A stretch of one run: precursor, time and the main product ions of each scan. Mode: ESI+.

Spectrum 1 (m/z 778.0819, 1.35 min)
693.9886	100%
561.9618	27%
736.0367	26%
443.1219	18%
312.8899	17%
180.9791	17%
348.9634	15%
778.0881	14%
583.1127	13%
737.0470	13%
429.9474	11%
297.9310	10%
298.9093	10%
299.1808	10%
552.7808	9%
450.9828	8%
695.0063	8%
317.9426	7%
345.0484	7%
648.3229	7%
641.1394	7%
652.2968	6%
775.9838	6%
716.9203	6%
525.2800	4%
509.2083	4%
694.8970	3%

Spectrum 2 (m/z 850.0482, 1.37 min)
808.0015	100%
850.0471	47%
809.0057	26%
675.9814	22%
543.9515	17%
563.9627	11%
227.9236	9%
411.9557	8%
810.0027	7%
655.9637	7%
319.9379	6%
337.9355	5%
676.9828	5%
299.9243	5%
228.9097	5%
228.9369	5%
348.9688	5%
359.9485	5%
320.9170	5%
431.9531	5%
472.9539	4%
523.9629	4%
635.9647	4%
501.0046	4%
583.9747	4%
232.9270	4%
386.9738	4%
224.9765	4%

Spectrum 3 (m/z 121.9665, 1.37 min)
121.9662	100%
106.5892	13%
103.9524	12%

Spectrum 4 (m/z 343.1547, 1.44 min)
163.0748	100%
321.9563	32%
106.0338	29%
309.1722	28%
258.9575	27%
263.1497	24%
137.1298	23%
302.1527	23%
258.0786	22%
283.0981	17%
284.2912	17%

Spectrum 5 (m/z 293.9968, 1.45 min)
252.9739	100%
208.9855	28%
251.9721	22%
250.9772	16%
270.9783	13%
207.9881	11%
251.0939	11%
254.9784	9%
211.0628	9%
206.9793	9%
221.9047	8%
149.0200	7%
93.0684	6%
269.9794	6%
255.2328	6%
292.1710	5%
200.9525	5%
237.2179	5%
272.9079	5%
275.1225	4%
154.0551	3%
210.7805	2%
255.2581	2%
211.9938	2%

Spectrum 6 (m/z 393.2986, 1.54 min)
393.2985	100%
347.1917	26%
149.0294	17%
345.1619	16%
370.2064	15%
239.1083	14%
327.1571	13%
329.1799	11%
329.3273	11%
348.1801	10%
334.1725	10%
365.2117	9%
391.2270	7%
330.1544	5%
299.1755	4%
333.2445	4%

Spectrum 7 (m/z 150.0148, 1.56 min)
105.9615	100%
132.0063	34%
118.0280	30%
145.0620	30%
105.0265	29%
150.0169	23%
89.0610	22%

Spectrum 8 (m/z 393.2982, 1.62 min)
167.1097	100%
325.1328	83%
283.0201	79%
266.8732	66%
373.3842	64%
347.1867	54%
368.0437	54%
345.2341	53%
372.2082	52%
385.1107	52%
329.1823	49%
389.7709	43%
291.1165	42%
371.2105	38%
365.2010	36%
327.1500	27%
303.1902	26%

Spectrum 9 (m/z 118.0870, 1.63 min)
118.0867	100%
76.0270	17%

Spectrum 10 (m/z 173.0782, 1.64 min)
149.9380	100%
154.9653	30%
109.9570	29%
155.9922	26%

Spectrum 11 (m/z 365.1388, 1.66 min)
365.1355	100%
301.1359	17%
246.8810	14%
339.2300	10%
303.1738	5%
355.0342	5%

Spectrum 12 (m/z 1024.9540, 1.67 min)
1024.9568	100%
1001.9413	56%
922.0040	27%
1003.9560	22%
677.9620	20%
321.9359	19%
336.8474	18%
548.9651	17%
983.9058	16%
985.9178	15%
100.1125	14%
543.9479	14%
874.9667	13%
514.7176	12%
790.9564	12%
366.1414	12%
810.9459	12%
514.8677	11%
765.8997	11%
892.9210	11%
1022.5826	11%
775.9193	11%
436.9363	11%
873.9090	11%
223.0897	10%
460.9423	10%
639.9912	10%
888.9568	10%

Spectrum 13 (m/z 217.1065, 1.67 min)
217.1044	100%
186.0714	27%
194.9343	23%
131.9778	22%
162.0071	20%
154.9905	12%

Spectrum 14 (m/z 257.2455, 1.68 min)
257.2447	100%
203.1770	17%
153.1283	16%
201.1734	16%
221.2214	13%
161.0134	11%
199.0980	10%

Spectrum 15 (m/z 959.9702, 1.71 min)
959.9788	100%
957.9845	87%
677.9902	42%
790.0133	33%
543.9572	26%
495.9785	24%
565.9636	22%
524.9373	21%
792.0042	21%
828.9798	20%
600.1016	17%
453.9587	15%
410.8650	12%
581.9197	11%
424.2691	11%
690.0128	11%
713.9740	9%
631.0959	8%
307.6843	7%
278.9001	6%
628.5670	5%

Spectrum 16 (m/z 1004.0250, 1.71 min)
943.9896	100%
944.9990	35%
1000.9577	11%
946.0032	9%
84.0782	8%
789.9979	8%
873.9329	8%
467.9034	7%
545.9509	7%
317.9359	7%
524.9895	6%
565.9642	6%
1001.9585	6%
853.9189	6%
871.9219	6%
566.1600	5%
637.2955	4%
483.8749	4%
922.0021	4%
335.8629	4%
983.9679	4%
607.8867	4%
923.0251	3%
985.9086	3%
980.9459	2%
786.6472	2%

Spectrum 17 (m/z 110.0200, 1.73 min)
98.5093	100%
90.5289	32%
99.9479	20%
77.9277	5%

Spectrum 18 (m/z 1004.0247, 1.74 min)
943.9969	100%
944.9972	27%
946.0338	10%
83.0244	9%
1001.9329	9%
261.1371	9%
646.8780	8%
539.0188	7%
944.4099	7%
541.8812	7%
1000.9638	6%
84.9121	6%
678.9706	6%
625.9296	5%
510.7041	5%
521.0007	5%
434.9253	5%
84.0812	5%
677.9908	4%
866.7681	4%
556.8203	4%
922.0206	4%
985.9797	3%
983.8975	3%
985.9359	3%
924.0086	3%

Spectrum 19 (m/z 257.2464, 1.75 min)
257.2475	100%
169.9936	24%
240.9650	23%
141.1274	17%
187.1684	16%
111.0780	14%
181.1609	14%
239.1477	13%
214.0184	13%
249.9539	10%
237.9696	4%

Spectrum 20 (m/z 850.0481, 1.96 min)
807.9937	100%
850.0535	30%
809.0022	19%
675.9755	14%
471.9507	12%
655.9832	8%
451.9465	6%
563.9828	6%
676.9807	6%
431.9542	5%
543.9545	5%
109.0981	5%
449.9897	5%
348.9601	5%
360.9382	5%
678.9977	5%
359.9413	4%
696.0001	4%
411.9308	4%
554.0182	4%
583.9670	4%
227.0004	3%
679.9842	3%
337.9483	3%
155.0003	3%
291.9407	3%
227.9322	3%
297.9277	3%

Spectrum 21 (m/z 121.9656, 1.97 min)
121.9669	100%
103.9566	34%
103.0208	16%

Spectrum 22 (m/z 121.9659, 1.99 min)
121.9670	100%
108.9585	22%

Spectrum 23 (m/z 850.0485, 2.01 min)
808.0020	100%
850.0387	36%
809.0069	27%
563.9744	9%
675.9801	9%
318.9213	5%
451.9485	4%
583.9571	4%
236.9651	3%
479.9999	3%
676.9780	3%
561.9788	3%
228.9016	3%
441.0016	3%
320.9322	3%
361.9403	3%
655.9746	3%
339.9284	3%
350.9620	3%
161.0364	3%
317.9426	2%
432.9561	2%
175.0339	2%
416.9263	2%
154.9934	2%
553.9974	2%
810.0135	2%
307.9806	2%

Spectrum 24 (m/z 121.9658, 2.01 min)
121.9653	100%
79.0182	17%

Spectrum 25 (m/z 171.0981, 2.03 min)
171.0989	100%
109.9561	9%
166.9480	9%
134.0161	8%
113.9619	8%
108.9608	7%
143.0723	6%

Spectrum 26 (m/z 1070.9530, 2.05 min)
1049.9504	100%
985.9323	79%
1029.9404	63%
1047.9460	57%
677.9805	50%
789.9789	48%
922.0578	39%
1068.9801	37%
1051.9423	33%
987.9242	31%
1031.9036	28%
372.1874	27%
923.0134	27%
989.9789	27%
907.8986	26%
988.9747	25%
1050.9730	23%
748.7305	21%
921.9823	21%
1033.9019	21%
1003.9698	20%
322.9239	18%
1048.9265	18%
1060.9540	18%
804.7245	17%
1031.9604	17%
1049.8597	17%
1067.9626	17%

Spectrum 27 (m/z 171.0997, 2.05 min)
171.0990	100%
153.9464	11%
148.9829	9%
154.9510	6%
155.0365	6%
151.9442	5%
108.9662	5%
109.9559	5%
165.9778	4%
124.0512	3%

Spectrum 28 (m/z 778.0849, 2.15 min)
693.9919	100%
736.0501	55%
561.9730	34%
694.9756	33%
449.9586	30%
298.9144	25%
394.3081	20%
409.9473	20%
337.9423	19%
338.9264	19%
523.2090	19%
348.9689	17%
335.9561	16%
695.9813	16%
307.9699	14%
467.9735	14%
277.9496	13%
541.9545	13%
702.5265	13%
737.9293	13%
476.8855	11%
462.2148	8%
685.8666	7%
584.9656	6%
452.8451	4%

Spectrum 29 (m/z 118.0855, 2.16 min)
118.0876	100%
114.9614	11%

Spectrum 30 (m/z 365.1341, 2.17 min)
365.1364	100%
231.0404	15%
99.0791	14%
309.8592	14%
347.3028	13%
180.0250	12%
331.2147	12%
349.1781	11%
342.1784	11%
244.0974	9%
354.0722	9%
326.0154	9%
363.2504	9%
322.8992	8%
321.1468	7%
363.1624	7%
171.0947	7%
319.1340	4%
319.9363	3%
318.8851	3%

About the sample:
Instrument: maXis
Run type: blank
Project: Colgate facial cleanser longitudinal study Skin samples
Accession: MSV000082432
